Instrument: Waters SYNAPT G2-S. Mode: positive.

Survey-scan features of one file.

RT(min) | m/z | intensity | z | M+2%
3.00 | 263.105 | 7.3e2 | - | -
3.08 | 441.135 | 1.2e3 | - | -
3.08 | 339.176 | 1.1e3 | - | -
3.14 | 467.151 | 2.6e3 | - | -
3.14 | 311.181 | 1.8e3 | - | -
3.14 | 485.141 | 1.3e3 | - | -
3.14 | 189.054 | 1.2e3 | - | -
3.14 | 303.121 | 1.2e3 | - | -
3.14 | 471.182 | 9.3e2 | - | -
3.22 | 196.095 | 2.9e3 | - | -
3.22 | 157.101 | 2.8e3 | - | -
3.22 | 203.107 | 2.7e3 | - | -
3.22 | 449.175 | 2.7e3 | - | -
3.22 | 265.142 | 1.9e3 | - | -
3.22 | 370.128 | 9.7e2 | - | -
3.22 | 405.111 | 8.7e2 | - | -
3.22 | 201.092 | 7.3e2 | - | -
3.22 | 288.104 | 7.2e2 | - | -
3.28 | 252.123 | 2.9e3 | - | -
3.28 | 140.068 | 2.1e3 | - | -
3.28 | 286.108 | 1.9e3 | - | -
3.28 | 217.085 | 1.8e3 | - | -
3.28 | 195.101 | 1.5e3 | - | -
3.28 | 243.120 | 1.5e3 | - | -
3.28 | 465.172 | 1.2e3 | - | -
3.28 | 136.931 | 9.9e2 | - | -
3.28 | 249.147 | 8.8e2 | - | -
3.28 | 389.124 | 8.0e2 | - | -
3.28 | 348.145 | 7.1e2 | - | -
3.28 | 301.104 | 6.9e2 | - | -
3.28 | 217.104 | 6.1e2 | - | -
3.36 | 146.061 | 2.8e3 | - | -
3.36 | 273.166 | 1.8e3 | - | -
3.36 | 253.142 | 1.5e3 | - | -
3.36 | 253.104 | 1.5e3 | - | -
3.36 | 231.100 | 1.4e3 | - | -
3.36 | 132.081 | 1.3e3 | - | -
3.36 | 391.134 | 6.8e2 | - | -
3.36 | 279.157 | 5.8e2 | - | -
3.42 | 277.105 | 3.0e3 | - | -
3.42 | 165.091 | 2.8e3 | - | -
3.42 | 293.136 | 1.7e3 | - | -
3.42 | 219.174 | 6.9e2 | - | -
3.48 | 429.117 | 3.0e3 | - | -
3.48 | 239.125 | 3.0e3 | - | -
3.48 | 203.070 | 2.6e3 | - | -
3.48 | 371.166 | 1.9e3 | - | -
3.48 | 401.116 | 1.8e3 | - | -
3.48 | 291.122 | 1.1e3 | - | -
3.48 | 297.167 | 8.2e2 | - | -
3.48 | 428.158 | 7.4e2 | - | -
3.56 | 347.156 | 3.0e3 | - | -
3.56 | 269.136 | 2.8e3 | - | -
3.56 | 153.091 | 2.7e3 | - | -
3.56 | 129.067 | 2.3e3 | - | -
3.56 | 288.126 | 1.7e3 | - | -
3.56 | 330.137 | 1.4e3 | - | -
3.56 | 448.252 | 1.1e3 | - | -
3.61 | 257.079 | 2.3e3 | - | -
3.61 | 309.168 | 1.5e3 | - | -
3.61 | 210.114 | 9.2e2 | - | -
3.61 | 232.096 | 4.8e2 | - | -
3.69 | 354.189 | 2.3e3 | - | -
3.69 | 261.111 | 1.9e3 | - | -
3.69 | 394.195 | 1.6e3 | 1 | -
3.69 | 365.119 | 1.5e3 | - | -
3.69 | 437.141 | 1.2e3 | - | -
3.69 | 341.156 | 1.0e3 | - | -
3.69 | 267.157 | 1.0e3 | - | -
3.75 | 231.135 | 2.3e3 | - | -
3.75 | 305.136 | 2.0e3 | - | -
3.75 | 307.151 | 1.5e3 | - | -
3.75 | 173.058 | 1.4e3 | - | -
3.75 | 268.124 | 7.7e2 | - | -
3.75 | 430.188 | 7.3e2 | - | -
3.75 | 308.152 | 5.7e2 | - | -
3.75 | 241.141 | 5.2e2 | - | -
3.83 | 345.134 | 2.7e3 | - | -
3.83 | 161.096 | 2.2e3 | - | -
3.83 | 249.111 | 2.1e3 | - | -
3.83 | 469.200 | 2.1e3 | - | -
3.83 | 299.128 | 2.0e3 | - | -
3.83 | 401.141 | 1.6e3 | - | -
3.83 | 173.079 | 1.2e3 | - | -
3.83 | 279.122 | 1.1e3 | - | -
3.89 | 223.096 | 2.7e3 | - | -
3.89 | 165.055 | 2.7e3 | - | -
3.89 | 275.089 | 2.7e3 | - | -
3.89 | 167.106 | 2.3e3 | - | -
3.89 | 211.131 | 2.0e3 | - | -
3.89 | 271.151 | 1.8e3 | - | -
3.89 | 229.082 | 1.7e3 | - | -
3.89 | 259.096 | 1.6e3 | - | -
3.89 | 467.184 | 5.9e2 | - | -
3.95 | 443.152 | 2.2e3 | - | -
3.95 | 423.126 | 2.2e3 | - | -
3.95 | 405.113 | 1.8e3 | - | -
3.95 | 433.109 | 1.6e3 | - | -
3.95 | 421.110 | 1.3e3 | - | -
3.95 | 171.080 | 1.1e3 | - | -
